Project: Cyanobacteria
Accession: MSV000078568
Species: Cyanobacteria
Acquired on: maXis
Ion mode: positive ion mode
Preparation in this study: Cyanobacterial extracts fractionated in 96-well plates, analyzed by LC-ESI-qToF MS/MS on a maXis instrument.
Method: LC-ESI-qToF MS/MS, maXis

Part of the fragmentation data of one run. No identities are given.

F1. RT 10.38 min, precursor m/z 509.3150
mz_values: [206.9365, 231.0467, 238.9060, 242.2923, 256.2971, 257.1390, 284.2879, 284.3240, 301.1492, 400.8028, 413.2657, 414.2619, 433.5166, 435.6908, 439.2805, 441.3009, 442.3013, 442.8755, 459.8379, 503.8208, 507.3617, 509.3138]
intensity_values: [6, 6, 6, 7, 7, 6, 11, 6, 6, 6, 18, 13, 6, 6, 6, 19, 9, 6, 6, 7, 6, 100]

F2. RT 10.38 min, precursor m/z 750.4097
mz_values: [158.9638, 226.9508, 244.8456, 251.1234, 299.9308, 301.1497, 362.2879, 371.2490, 413.2668, 414.2629, 415.2819, 457.8341, 488.3896, 694.3682, 709.3787, 710.3892, 711.3745, 712.3768, 713.3905, 746.8478, 747.8478, 747.8964]
intensity_values: [7, 21, 7, 7, 7, 9, 7, 10, 38, 27, 14, 8, 7, 8, 100, 34, 22, 23, 10, 11, 15, 10]

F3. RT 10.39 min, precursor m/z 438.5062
mz_values: [135.0831, 149.0287, 154.9232, 167.0374, 184.8898, 214.2523, 229.1511, 234.9231, 301.1799, 302.9856, 314.1415, 315.1550, 393.3152, 422.6986, 438.5007]
intensity_values: [11, 13, 10, 19, 13, 10, 11, 11, 9, 9, 9, 10, 11, 12, 100]

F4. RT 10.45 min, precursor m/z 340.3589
mz_values: [135.0046, 202.0555, 203.0583, 243.1391, 247.1215, 254.2971, 259.2564, 269.2274, 271.1248, 297.7394, 299.3041, 302.1550, 338.0715, 338.3396, 340.3578]
intensity_values: [5, 5, 6, 5, 6, 5, 5, 5, 6, 5, 5, 5, 5, 12, 100]

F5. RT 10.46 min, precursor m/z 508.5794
mz_values: [191.1009, 256.3133, 257.2701, 257.3084, 273.2296, 282.3317, 306.8968, 307.8905, 313.2534, 413.2653, 413.3883, 439.2823, 440.4986, 441.3005, 442.2987, 443.3039, 446.3704, 459.3092, 505.2697, 505.3921, 506.5621, 508.5797]
intensity_values: [4, 4, 6, 4, 4, 4, 9, 5, 4, 10, 4, 7, 4, 49, 27, 5, 5, 5, 4, 6, 8, 100]

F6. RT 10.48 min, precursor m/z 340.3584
mz_values: [121.1260, 123.1210, 165.1624, 176.9051, 229.1177, 233.1147, 263.1227, 301.1352, 317.2785, 319.9715, 330.2311, 338.3415, 340.3575]
intensity_values: [5, 5, 6, 6, 7, 7, 5, 5, 6, 5, 6, 8, 100]

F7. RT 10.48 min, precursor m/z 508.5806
mz_values: [158.9676, 165.1343, 226.9562, 257.2573, 270.3257, 282.3283, 306.9038, 327.2719, 371.1725, 378.3390, 381.3297, 397.3162, 413.2711, 439.2810, 441.2958, 442.3002, 467.8755, 493.4215, 505.4016, 506.4070, 506.4559, 508.5802]
intensity_values: [8, 8, 11, 7, 6, 8, 7, 8, 7, 6, 8, 7, 9, 7, 73, 40, 7, 7, 8, 9, 7, 100]

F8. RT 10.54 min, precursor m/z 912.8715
mz_values: [206.0931, 226.9495, 240.1784, 294.9234, 322.8801, 325.0294, 339.2879, 413.2692, 430.9107, 435.3220, 441.3020, 494.5645, 494.6830, 495.5682, 496.5743, 578.2861, 635.6356, 694.3790, 736.5706, 750.5145, 788.8194, 864.9240]
intensity_values: [6, 11, 6, 6, 6, 6, 6, 6, 14, 7, 7, 100, 10, 50, 10, 7, 6, 5, 6, 7, 5, 7]

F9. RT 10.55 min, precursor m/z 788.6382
mz_values: [158.9646, 184.8929, 192.1481, 226.9473, 236.1498, 243.9438, 371.2521, 438.5046, 441.2844, 441.3068, 474.3804, 475.3755, 532.3899, 550.4123, 551.4105, 697.5444, 699.5546, 719.6370, 784.6129, 784.6558, 786.6105, 788.6454]
intensity_values: [13, 21, 11, 17, 37, 11, 12, 12, 13, 13, 46, 14, 10, 12, 11, 15, 12, 11, 17, 17, 12, 100]

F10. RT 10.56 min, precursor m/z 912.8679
mz_values: [158.9715, 160.9666, 222.7638, 226.9509, 271.1710, 300.7903, 311.9201, 362.9224, 405.8440, 421.3379, 441.2992, 442.2965, 477.2953, 487.2477, 494.5679, 495.5667, 496.5812, 497.2139, 499.9159, 580.2693, 698.6810, 794.7391]
intensity_values: [8, 4, 4, 16, 5, 5, 5, 8, 5, 4, 10, 9, 5, 5, 100, 30, 14, 4, 5, 4, 5, 4]

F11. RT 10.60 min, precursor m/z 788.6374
mz_values: [184.0680, 226.9506, 236.1477, 237.1523, 310.8447, 373.2381, 468.2928, 474.3779, 475.3791, 515.9053, 551.4218, 648.9658, 697.5162, 698.5375, 718.6451, 719.6323, 784.6015, 785.5453, 785.6028, 785.6753, 786.6459, 788.6365]
intensity_values: [10, 24, 17, 10, 11, 17, 12, 48, 17, 16, 17, 11, 23, 14, 15, 11, 12, 10, 18, 10, 12, 100]

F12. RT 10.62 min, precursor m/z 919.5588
mz_values: [226.9514, 311.9267, 362.9216, 441.2943, 477.2616, 491.2445, 497.5771, 504.2539, 519.2808, 535.2372, 535.2707, 536.2433, 563.2656, 578.2840, 604.2615, 622.2787, 709.4626, 791.5411, 792.5421, 902.5503, 917.6510, 919.5576]
intensity_values: [17, 7, 10, 10, 12, 11, 10, 7, 10, 12, 14, 9, 10, 17, 9, 10, 7, 13, 13, 8, 7, 100]

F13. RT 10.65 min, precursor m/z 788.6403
mz_values: [146.1119, 158.9704, 226.9531, 231.1047, 236.1454, 369.2411, 375.3221, 441.2972, 455.3068, 456.3780, 474.3804, 475.3812, 516.8110, 550.4119, 551.4116, 584.8547, 690.3831, 720.6362, 784.6046, 785.6111, 786.6201, 788.6370]
intensity_values: [11, 17, 33, 11, 30, 19, 10, 24, 10, 10, 24, 22, 10, 19, 11, 13, 10, 12, 22, 22, 19, 100]

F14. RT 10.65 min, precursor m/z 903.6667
mz_values: [90.9724, 158.9659, 226.9519, 243.9469, 288.9452, 294.9315, 315.1696, 362.9343, 430.9199, 441.3009, 442.3010, 449.3404, 459.3226, 481.5547, 485.3560, 486.3608, 498.9021, 566.8819, 634.8799, 635.8866, 702.8601, 770.8503]
intensity_values: [3, 3, 23, 3, 4, 4, 4, 5, 5, 100, 29, 3, 3, 4, 24, 8, 6, 4, 4, 5, 6, 11]

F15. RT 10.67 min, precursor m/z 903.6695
mz_values: [195.1251, 226.9532, 303.1557, 334.0471, 362.9255, 430.9145, 435.3257, 441.2972, 442.2973, 443.3035, 481.5503, 482.3246, 483.3242, 483.3643, 485.0573, 485.3640, 486.3555, 498.9083, 566.9457, 634.8852, 702.8652, 770.8453]
intensity_values: [4, 20, 5, 5, 10, 8, 4, 100, 18, 5, 6, 5, 6, 6, 5, 20, 7, 4, 4, 6, 9, 5]

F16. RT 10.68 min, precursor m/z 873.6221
mz_values: [223.1707, 226.9514, 301.8956, 315.1478, 333.9416, 341.9838, 350.1962, 384.1294, 394.7971, 414.2588, 438.5088, 441.2990, 442.2966, 455.3112, 456.3188, 456.4260, 456.8421, 457.2650, 457.3077, 458.2774, 593.2858, 634.9025]
intensity_values: [7, 18, 7, 14, 7, 8, 8, 9, 7, 8, 7, 100, 32, 98, 28, 7, 9, 46, 12, 18, 9, 7]

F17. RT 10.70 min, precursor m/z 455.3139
mz_values: [152.1413, 184.9372, 185.0292, 192.1361, 206.2368, 215.1295, 221.1829, 227.0174, 252.9318, 315.2414, 320.9438, 339.3031, 385.2799, 385.8857, 411.3210, 413.3577, 414.3651, 415.4044, 422.3341, 431.4727, 453.4082]
intensity_values: [28, 26, 28, 29, 22, 23, 28, 23, 33, 30, 28, 25, 27, 26, 24, 86, 26, 26, 23, 22, 100]

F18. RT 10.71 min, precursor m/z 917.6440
mz_values: [227.0058, 441.4079, 477.3798, 491.3640, 496.6876, 506.3909, 507.3931, 518.3538, 519.3879, 534.4002, 536.3604, 549.3859, 563.3925, 564.4019, 578.4321, 592.4081, 604.4132, 605.4088, 709.6285, 710.6341, 791.7341, 792.7363]
intensity_values: [57, 42, 36, 100, 36, 53, 53, 58, 46, 35, 42, 43, 35, 64, 60, 31, 98, 31, 94, 52, 69, 31]

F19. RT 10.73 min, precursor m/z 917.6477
mz_values: [227.0613, 455.5332, 456.5313, 477.4948, 478.4980, 491.4902, 494.7984, 495.8058, 506.5106, 518.4824, 519.5226, 535.5033, 550.5269, 563.5363, 564.5411, 574.5443, 578.5612, 579.5688, 591.5511, 622.5842, 791.9271, 792.9257]
intensity_values: [53, 94, 46, 80, 49, 57, 67, 78, 58, 72, 48, 45, 49, 74, 79, 48, 100, 58, 54, 50, 96, 54]

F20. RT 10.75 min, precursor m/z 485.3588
mz_values: [136.1055, 174.9489, 207.0208, 216.9802, 231.1479, 242.8624, 279.1376, 372.3405, 392.8813, 401.4274, 405.0073, 439.1100, 441.4020, 441.4729, 442.4085, 442.4706, 443.4138, 444.3908, 445.4017, 447.1720, 482.6590, 482.6671]
intensity_values: [8, 7, 7, 7, 8, 7, 10, 7, 9, 7, 9, 11, 100, 9, 83, 8, 19, 7, 7, 7, 21, 12]

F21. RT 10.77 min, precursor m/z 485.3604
mz_values: [174.1495, 180.1489, 189.0665, 216.9791, 258.0446, 285.8792, 310.3880, 315.2309, 414.3666, 427.4608, 441.4036, 442.4061, 443.4107, 443.5050, 444.4025, 444.4934, 446.4326, 446.4774, 482.6531, 483.4618, 483.5194, 483.6557]
intensity_values: [7, 16, 7, 7, 8, 11, 8, 9, 12, 11, 87, 100, 21, 8, 10, 24, 7, 11, 20, 27, 14, 14]

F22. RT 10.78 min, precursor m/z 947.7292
mz_values: [159.0034, 227.0079, 251.1336, 280.9765, 336.9277, 337.0045, 351.3058, 356.3268, 363.0169, 413.3583, 441.4019, 442.4032, 485.4773, 486.4765, 487.4868, 488.4988, 708.9512, 771.6489, 777.0330, 798.9756, 925.8328, 930.7695]
intensity_values: [8, 19, 9, 7, 7, 7, 8, 6, 8, 7, 13, 7, 100, 29, 8, 7, 6, 6, 7, 9, 7, 7]

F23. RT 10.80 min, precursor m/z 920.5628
mz_values: [227.0612, 295.2184, 448.4392, 455.5313, 456.5385, 477.4938, 491.4745, 503.4899, 506.5120, 518.4828, 519.4811, 563.5276, 578.5701, 579.5636, 609.5648, 622.5845, 651.5995, 709.8134, 719.6915, 784.9897, 791.9271, 792.9204]
intensity_values: [33, 26, 28, 100, 31, 48, 28, 36, 25, 60, 31, 34, 56, 28, 34, 28, 32, 41, 25, 25, 35, 64]

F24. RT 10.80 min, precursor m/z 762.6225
mz_values: [159.0403, 227.0629, 236.2602, 237.2667, 271.1115, 327.0448, 329.3241, 455.5315, 456.5413, 457.0720, 457.5530, 502.6638, 503.6770, 504.6816, 522.6345, 524.6523, 525.6101, 525.6563, 599.1194, 746.2176, 759.9650, 760.9761]
intensity_values: [18, 16, 100, 19, 13, 12, 16, 69, 20, 12, 16, 21, 13, 15, 18, 27, 20, 16, 14, 16, 14, 39]

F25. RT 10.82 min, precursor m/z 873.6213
mz_values: [187.2010, 227.0618, 315.3092, 316.3089, 329.3309, 363.1273, 431.1244, 438.7101, 439.7202, 441.5110, 442.5141, 443.5193, 445.8885, 453.5225, 455.5341, 456.5358, 457.4904, 457.5386, 458.9814, 536.6310, 567.1513, 871.9937]
intensity_values: [2, 3, 5, 2, 5, 4, 4, 10, 4, 96, 25, 7, 3, 3, 100, 29, 3, 7, 3, 2, 3, 2]

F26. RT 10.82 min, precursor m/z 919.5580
mz_values: [227.0635, 455.5357, 456.5361, 476.4771, 478.4963, 491.4764, 492.4855, 506.5158, 518.4807, 519.4875, 534.5146, 535.5026, 536.5018, 545.5280, 549.5145, 563.5376, 564.5383, 578.5637, 604.5500, 622.5799, 709.8368, 791.9216]
intensity_values: [30, 100, 37, 22, 34, 38, 46, 31, 35, 23, 27, 46, 47, 26, 24, 73, 22, 58, 28, 34, 22, 52]

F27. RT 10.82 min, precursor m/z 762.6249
mz_values: [139.8618, 147.1928, 159.0472, 227.0557, 236.2621, 284.9465, 323.2723, 329.3281, 343.3953, 344.0360, 347.3280, 368.0834, 375.0869, 399.0742, 455.5313, 456.5403, 496.5996, 498.5960, 524.6483, 525.6612, 758.9376, 760.9768]
intensity_values: [18, 18, 29, 34, 100, 17, 17, 20, 18, 17, 19, 22, 17, 18, 35, 21, 39, 17, 44, 25, 17, 47]

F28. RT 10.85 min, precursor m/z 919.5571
mz_values: [159.0407, 227.0595, 455.5322, 456.5391, 477.4651, 477.4966, 490.5076, 491.4690, 494.8033, 535.5001, 536.5054, 537.5060, 549.5035, 563.5389, 564.5442, 578.5698, 579.5747, 591.5591, 622.5782, 651.5942, 901.9736, 902.9828]
intensity_values: [16, 16, 100, 13, 10, 17, 10, 12, 11, 12, 19, 14, 12, 18, 21, 17, 18, 15, 20, 14, 12, 11]

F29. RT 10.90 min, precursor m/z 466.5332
mz_values: [137.0297, 139.1750, 179.1558, 212.0625, 227.0619, 229.0236, 241.0262, 280.8077, 292.3329, 293.3208, 335.2357, 337.0826, 352.9729, 406.2564, 418.0129, 428.2752, 430.2303, 432.2974, 463.5669, 464.6566, 464.7429, 466.5332]
intensity_values: [21, 15, 19, 16, 19, 17, 16, 17, 19, 15, 16, 21, 17, 20, 18, 18, 16, 16, 30, 16, 100, 33]

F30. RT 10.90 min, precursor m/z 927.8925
mz_values: [159.0439, 162.1882, 227.0638, 243.0486, 281.2716, 301.3535, 346.4159, 363.0978, 385.2210, 389.0461, 456.5333, 471.0180, 492.4092, 494.8043, 495.8035, 496.8093, 506.4723, 514.3883, 524.6705, 586.0641, 652.1800, 719.0021]
intensity_values: [11, 6, 15, 6, 6, 7, 6, 12, 7, 7, 9, 6, 6, 100, 41, 12, 6, 7, 6, 7, 6, 7]

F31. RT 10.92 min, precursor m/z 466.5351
mz_values: [91.0318, 139.1350, 159.0454, 220.9524, 224.1867, 227.0613, 228.1627, 238.1080, 261.2317, 318.3937, 333.1756, 352.9655, 357.3607, 369.4362, 384.3656, 401.1841, 401.4832, 431.4904, 463.5084, 463.7185, 464.7412, 466.5393]
intensity_values: [30, 23, 30, 23, 24, 53, 26, 22, 21, 24, 20, 20, 20, 24, 21, 20, 19, 21, 22, 19, 100, 22]

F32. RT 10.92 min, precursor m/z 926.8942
mz_values: [253.0024, 327.0555, 363.1116, 384.2446, 431.1206, 455.5251, 482.8474, 486.4939, 493.5946, 494.1687, 494.8023, 495.8078, 496.8118, 497.5645, 497.8398, 508.8463, 612.7424, 629.7018, 649.7872, 661.1276, 878.6323, 922.9724]
intensity_values: [7, 8, 9, 7, 9, 9, 8, 9, 7, 7, 100, 37, 24, 7, 7, 8, 7, 8, 7, 8, 8, 9]

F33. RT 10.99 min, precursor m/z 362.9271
mz_values: [65.9847, 91.0212, 122.1463, 124.0104, 129.1301, 157.0630, 159.0407, 160.0427, 180.1750, 217.0253, 227.0607, 249.9905, 293.1092, 297.3268, 305.3197, 319.3393, 328.3727, 339.0259, 360.4160, 361.3322, 361.3815, 361.4104]
intensity_values: [5, 9, 4, 5, 5, 5, 41, 6, 5, 6, 100, 6, 6, 6, 10, 4, 5, 5, 14, 5, 5, 13]

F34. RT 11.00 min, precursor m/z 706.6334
mz_values: [152.8616, 159.0419, 227.0599, 249.8142, 277.3098, 278.3209, 295.3596, 317.3608, 335.3885, 363.1034, 364.0757, 431.1242, 432.1201, 457.0760, 499.1473, 528.7043, 551.0169, 571.3565, 580.6398, 589.6644, 669.2707, 704.8474]
intensity_values: [21, 39, 41, 20, 37, 18, 17, 21, 30, 42, 19, 100, 32, 18, 32, 18, 20, 23, 18, 19, 23, 23]

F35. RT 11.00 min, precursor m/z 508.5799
mz_values: [159.0368, 190.1156, 259.2661, 286.9355, 303.9576, 307.0440, 340.3615, 437.3949, 439.3519, 441.5110, 443.9729, 444.8878, 463.3197, 467.5287, 469.5593, 470.0287, 472.9552, 488.0494, 490.7624, 505.6583, 506.7307, 506.8127]
intensity_values: [38, 36, 34, 50, 33, 43, 40, 39, 35, 100, 45, 41, 39, 36, 65, 35, 40, 36, 50, 43, 40, 64]

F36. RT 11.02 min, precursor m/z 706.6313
mz_values: [133.1356, 159.0431, 184.9749, 201.0508, 227.0600, 228.0655, 229.0658, 234.2319, 261.2415, 273.2728, 277.3139, 364.0988, 431.1284, 437.5327, 438.0992, 443.0970, 494.8330, 543.6678, 567.1585, 568.1731, 635.2044, 639.7684]
intensity_values: [32, 86, 29, 33, 100, 36, 30, 29, 32, 35, 59, 30, 56, 29, 31, 29, 43, 35, 42, 31, 51, 32]

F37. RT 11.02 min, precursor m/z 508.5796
mz_values: [227.0699, 245.0421, 277.2992, 291.2854, 346.9715, 375.0749, 429.5203, 433.1795, 439.3752, 441.5117, 442.5300, 443.5077, 444.5271, 468.5283, 469.1749, 469.5627, 475.4526, 478.2567, 505.7439, 505.7870, 506.8141, 508.5822]
intensity_values: [35, 33, 31, 33, 30, 28, 36, 32, 30, 88, 42, 35, 50, 40, 31, 100, 32, 32, 41, 30, 59, 69]

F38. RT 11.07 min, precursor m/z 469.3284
mz_values: [201.0280, 252.9644, 329.3432, 331.3265, 343.3393, 397.1787, 403.4881, 440.7571, 458.5370, 466.6676, 466.7584, 467.5065, 467.5527, 467.7636]
intensity_values: [21, 18, 21, 15, 16, 18, 18, 16, 21, 13, 100, 19, 34, 84]

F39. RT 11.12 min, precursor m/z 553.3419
mz_values: [128.9526, 200.1560, 203.1011, 236.0535, 245.1138, 273.1013, 291.1243, 353.2234, 385.1596, 441.2161, 442.2099, 443.2205, 455.3148, 456.3224, 488.7640, 497.2791, 498.2820, 499.2873, 513.4089, 550.5779, 551.3467, 553.3478]
intensity_values: [3, 3, 3, 3, 3, 3, 3, 3, 3, 14, 6, 3, 5, 3, 3, 100, 31, 6, 3, 3, 3, 4]

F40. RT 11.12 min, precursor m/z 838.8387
mz_values: [158.9646, 183.1566, 226.9542, 294.9389, 316.8817, 362.9249, 394.3477, 396.3568, 417.3636, 430.9145, 452.5055, 454.5188, 455.3169, 469.3319, 501.3939, 522.1497, 566.8857, 623.4203, 702.8690, 703.8699, 706.6301, 707.6345]
intensity_values: [15, 12, 100, 13, 9, 11, 13, 9, 9, 19, 9, 9, 14, 12, 9, 9, 45, 8, 28, 16, 57, 22]

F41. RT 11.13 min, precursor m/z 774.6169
mz_values: [139.0444, 226.9525, 228.9672, 294.9300, 319.1746, 410.4435, 431.9189, 488.3955, 494.5702, 519.2249, 529.4747, 566.8762, 633.8999, 639.7916, 685.5169, 706.6370, 707.6347, 708.6458, 709.6378, 770.8408, 772.8528, 774.6268]
intensity_values: [11, 53, 10, 10, 9, 9, 9, 14, 15, 9, 9, 9, 10, 12, 11, 100, 38, 13, 17, 9, 18, 13]

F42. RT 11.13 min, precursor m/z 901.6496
mz_values: [185.0470, 216.9177, 226.9504, 282.3215, 362.9229, 394.3501, 430.9160, 441.2972, 451.8410, 452.5159, 455.3137, 456.3125, 457.3162, 467.1569, 469.3280, 470.3254, 702.8548, 770.8468, 814.0435, 860.1415, 898.5665, 899.6036]
intensity_values: [9, 13, 43, 10, 13, 10, 14, 8, 8, 8, 48, 10, 21, 8, 100, 24, 17, 11, 9, 8, 11, 9]

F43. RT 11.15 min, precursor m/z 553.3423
mz_values: [137.1009, 144.0787, 203.1017, 228.2419, 253.0450, 270.3029, 282.3116, 288.1605, 299.1552, 417.2578, 441.2216, 441.2627, 455.3084, 456.3163, 496.1355, 497.0935, 497.2792, 498.2822, 498.4435, 499.2922, 550.6296, 553.3436]
intensity_values: [5, 6, 9, 5, 5, 5, 5, 5, 5, 5, 9, 5, 23, 9, 6, 5, 100, 45, 6, 8, 11, 8]

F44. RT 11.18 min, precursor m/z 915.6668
mz_values: [226.9527, 430.9181, 466.5382, 469.3287, 470.3329, 475.8301, 491.2295, 494.5622, 507.2766, 518.2328, 535.2327, 536.2318, 563.2648, 578.2877, 591.2436, 605.2683, 622.2784, 651.2775, 706.6224, 751.5043, 752.5264, 913.5778]
intensity_values: [15, 10, 16, 100, 36, 9, 12, 13, 10, 23, 10, 11, 22, 12, 14, 11, 24, 16, 10, 19, 27, 10]

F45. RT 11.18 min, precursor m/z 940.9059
mz_values: [158.9635, 226.9524, 304.2862, 362.9223, 378.1761, 403.8369, 407.8545, 464.8063, 469.3185, 494.5651, 495.2355, 495.5744, 496.5736, 497.3904, 508.5783, 566.8896, 567.8980, 634.8795, 706.6423, 708.6580, 770.8417, 938.7346]
intensity_values: [7, 13, 8, 13, 6, 6, 6, 6, 9, 100, 6, 56, 15, 7, 7, 11, 6, 11, 10, 6, 7, 7]

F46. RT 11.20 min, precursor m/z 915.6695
mz_values: [158.9712, 226.9464, 356.1923, 466.5411, 469.3290, 470.3361, 471.4214, 481.5545, 491.2398, 506.2687, 515.8835, 518.2307, 535.2329, 536.2675, 559.2387, 562.2404, 563.2628, 578.2898, 651.2720, 706.6311, 751.5024, 913.6226]
intensity_values: [11, 22, 8, 13, 100, 45, 8, 15, 9, 13, 8, 17, 15, 10, 11, 8, 16, 14, 10, 9, 16, 8]

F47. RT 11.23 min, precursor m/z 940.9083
mz_values: [158.9702, 196.1330, 226.9519, 242.9282, 277.1621, 315.2647, 362.9283, 451.2745, 470.3330, 492.5646, 494.4525, 494.5641, 495.5706, 498.8983, 504.2349, 520.2369, 634.8870, 694.2999, 708.6220, 900.4304, 936.5529, 937.5531]
intensity_values: [7, 7, 45, 7, 7, 9, 18, 8, 7, 6, 10, 100, 20, 15, 12, 7, 11, 11, 7, 7, 8, 11]

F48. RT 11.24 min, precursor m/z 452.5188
mz_values: [74.9718, 158.9624, 171.0066, 187.0394, 188.8727, 188.9879, 216.9144, 228.2687, 229.2742, 242.2831, 270.3156, 320.8668, 375.8341, 387.3499, 413.2612, 414.0719, 414.2672, 415.2756, 415.3730, 449.3516, 450.3698, 452.5160]
intensity_values: [9, 6, 5, 7, 6, 7, 7, 6, 5, 6, 7, 7, 6, 7, 11, 6, 8, 7, 6, 15, 8, 100]

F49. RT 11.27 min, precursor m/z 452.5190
mz_values: [155.0372, 228.2706, 252.8723, 271.3147, 298.3129, 310.9149, 315.0946, 352.8273, 369.9539, 371.1761, 412.9954, 413.2678, 414.2605, 423.8860, 426.3071, 449.3622, 449.4407, 450.3672, 450.7581, 452.5174]
intensity_values: [4, 3, 4, 5, 5, 4, 5, 4, 5, 5, 4, 7, 5, 5, 4, 6, 4, 5, 4, 100]

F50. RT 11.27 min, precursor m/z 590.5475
mz_values: [153.1595, 216.9174, 226.9517, 269.9493, 304.3035, 310.3083, 320.8441, 330.8423, 366.4136, 370.2602, 377.2941, 384.8744, 420.7856, 456.8385, 473.3542, 497.2646, 538.5947, 580.2921, 587.4143, 588.5800, 588.9059, 590.5494]
intensity_values: [12, 10, 12, 10, 10, 10, 13, 11, 11, 9, 12, 10, 10, 15, 11, 16, 11, 10, 22, 10, 12, 100]

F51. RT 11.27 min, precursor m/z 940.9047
mz_values: [226.9509, 250.2631, 362.9257, 480.5174, 494.2419, 494.5641, 495.5714, 499.3898, 503.2451, 504.2494, 522.5922, 566.8989, 608.2686, 694.2902, 695.2935, 706.6314, 707.6280, 770.8689, 816.7933, 936.5517, 937.5648, 938.5430]
intensity_values: [16, 6, 15, 6, 7, 100, 38, 7, 18, 29, 8, 6, 6, 9, 9, 8, 8, 6, 6, 7, 19, 11]

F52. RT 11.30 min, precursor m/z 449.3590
mz_values: [128.9548, 149.0278, 161.0573, 178.9919, 188.9826, 225.0895, 243.9341, 259.0330, 261.9391, 291.1888, 305.1793, 347.1965, 379.9201, 381.3024, 424.6530, 446.3658, 447.2411, 447.3491]
intensity_values: [68, 52, 48, 60, 66, 49, 49, 56, 49, 53, 59, 67, 59, 100, 58, 45, 64, 60]

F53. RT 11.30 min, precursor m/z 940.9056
mz_values: [158.9655, 226.9508, 242.2801, 362.9276, 367.3098, 494.5663, 495.5736, 496.5837, 498.9027, 503.2412, 504.2516, 504.3170, 505.2458, 508.5778, 523.2369, 613.2151, 634.8770, 693.3105, 706.6409, 936.5594, 937.5574, 938.5651]
intensity_values: [10, 14, 6, 12, 7, 100, 40, 9, 7, 6, 11, 8, 14, 12, 6, 5, 11, 6, 7, 20, 7, 8]

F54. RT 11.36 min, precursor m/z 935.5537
mz_values: [158.9706, 226.9515, 469.3241, 494.5660, 495.5752, 498.8981, 503.2456, 504.2517, 505.2505, 520.2483, 552.2297, 566.8970, 589.2947, 606.2842, 607.2549, 608.2582, 675.2750, 693.2985, 694.2945, 695.2971, 933.5775, 935.5565]
intensity_values: [4, 10, 4, 15, 6, 5, 66, 31, 7, 9, 5, 5, 4, 5, 16, 8, 5, 38, 17, 6, 5, 100]

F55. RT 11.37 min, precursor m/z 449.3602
mz_values: [94.0338, 99.1185, 149.0231, 160.8406, 161.1336, 178.9819, 189.9750, 226.9524, 228.2666, 243.9518, 244.0748, 254.1233, 317.1200, 353.0149, 381.2913, 409.3325, 427.1064, 447.2585, 447.3455, 447.3947, 449.3613]
intensity_values: [5, 4, 8, 4, 4, 4, 4, 10, 4, 5, 5, 5, 3, 3, 4, 4, 5, 4, 4, 5, 100]

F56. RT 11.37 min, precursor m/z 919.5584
mz_values: [226.9549, 322.3122, 438.5000, 464.2547, 469.3236, 469.3559, 470.3289, 470.3737, 494.5586, 503.2392, 506.2425, 507.2706, 518.2279, 535.2462, 537.2410, 563.2557, 572.2484, 578.2941, 591.2629, 901.5298, 903.5203, 919.5604]
intensity_values: [48, 11, 14, 11, 44, 29, 18, 14, 16, 14, 15, 17, 24, 13, 17, 14, 11, 19, 12, 12, 15, 100]

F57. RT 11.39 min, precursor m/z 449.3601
mz_values: [139.0378, 149.0239, 160.2052, 176.0623, 188.9833, 226.9535, 242.2841, 242.9274, 243.9393, 244.9588, 256.2982, 259.0298, 259.0619, 273.1581, 350.6631, 368.8500, 371.1547, 389.2774, 443.7351, 446.3448, 447.3017, 449.3600]
intensity_values: [10, 14, 9, 11, 11, 17, 12, 15, 11, 10, 11, 13, 17, 10, 10, 9, 10, 9, 10, 11, 10, 100]

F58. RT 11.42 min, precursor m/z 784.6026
mz_values: [117.0691, 144.1019, 209.0814, 226.9506, 229.1997, 236.1490, 329.1586, 456.3665, 475.3819, 484.4055, 502.3136, 502.4107, 503.4023, 504.3694, 522.3828, 697.5398, 711.5699, 718.6340, 719.6411, 781.1733, 782.5781, 784.6109]
intensity_values: [15, 17, 18, 39, 14, 59, 15, 23, 14, 40, 18, 100, 30, 22, 37, 29, 15, 85, 24, 17, 21, 27]

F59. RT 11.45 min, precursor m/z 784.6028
mz_values: [106.9808, 134.1345, 144.1376, 191.9159, 227.0092, 236.2062, 260.9600, 444.4749, 484.5161, 499.0162, 502.5302, 504.4927, 504.5627, 522.4998, 696.6942, 718.8064, 719.8118, 720.8181, 740.8120, 776.4410, 780.7145, 781.7219]
intensity_values: [11, 13, 26, 11, 18, 35, 11, 10, 17, 14, 100, 21, 11, 76, 20, 27, 16, 12, 12, 11, 15, 12]

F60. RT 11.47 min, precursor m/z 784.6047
mz_values: [106.9993, 162.1904, 227.0604, 236.2613, 245.2350, 343.0956, 502.6557, 502.7318, 503.6507, 522.6320, 523.6286, 524.6423, 585.6392, 653.3692, 697.8665, 699.8804, 718.9785, 719.9821, 720.9854, 780.6818, 782.8650, 782.9638]
intensity_values: [9, 10, 8, 50, 9, 9, 100, 11, 19, 63, 20, 9, 9, 9, 17, 11, 42, 14, 23, 9, 14, 21]

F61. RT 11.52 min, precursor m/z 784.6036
mz_values: [144.1710, 159.0419, 227.0587, 236.2612, 244.0684, 380.0997, 431.1058, 499.1554, 502.6508, 502.7187, 503.6559, 504.6115, 522.6371, 551.6893, 607.4905, 697.8700, 718.9805, 719.9872, 720.9936, 781.9567, 782.8945, 782.9622]
intensity_values: [10, 10, 17, 52, 10, 11, 11, 10, 100, 13, 21, 14, 29, 10, 10, 11, 95, 30, 13, 14, 11, 12]

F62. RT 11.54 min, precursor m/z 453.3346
mz_values: [95.9925, 110.8850, 145.0508, 187.1273, 188.1309, 191.0693, 253.0057, 277.2063, 280.1408, 285.7498, 295.0793, 312.3906, 320.3822, 347.2385, 364.7181, 381.3429, 397.8298, 413.4719, 414.4710, 420.1646, 437.4159, 451.3104]
intensity_values: [14, 21, 16, 100, 28, 13, 13, 18, 16, 14, 13, 13, 12, 13, 13, 13, 14, 25, 12, 19, 15, 13]

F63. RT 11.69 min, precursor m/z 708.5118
mz_values: [151.1875, 159.0393, 244.1202, 383.3198, 439.4100, 440.4091, 495.5019, 496.5093, 497.5063, 551.5947, 552.5941, 601.9435, 607.6781, 608.6862, 663.7720, 663.8838, 664.7828, 665.7778, 705.8226, 705.8558, 706.1681, 706.9821]
intensity_values: [10, 14, 10, 16, 41, 17, 100, 36, 13, 74, 20, 11, 21, 16, 77, 10, 26, 21, 10, 18, 10, 13]
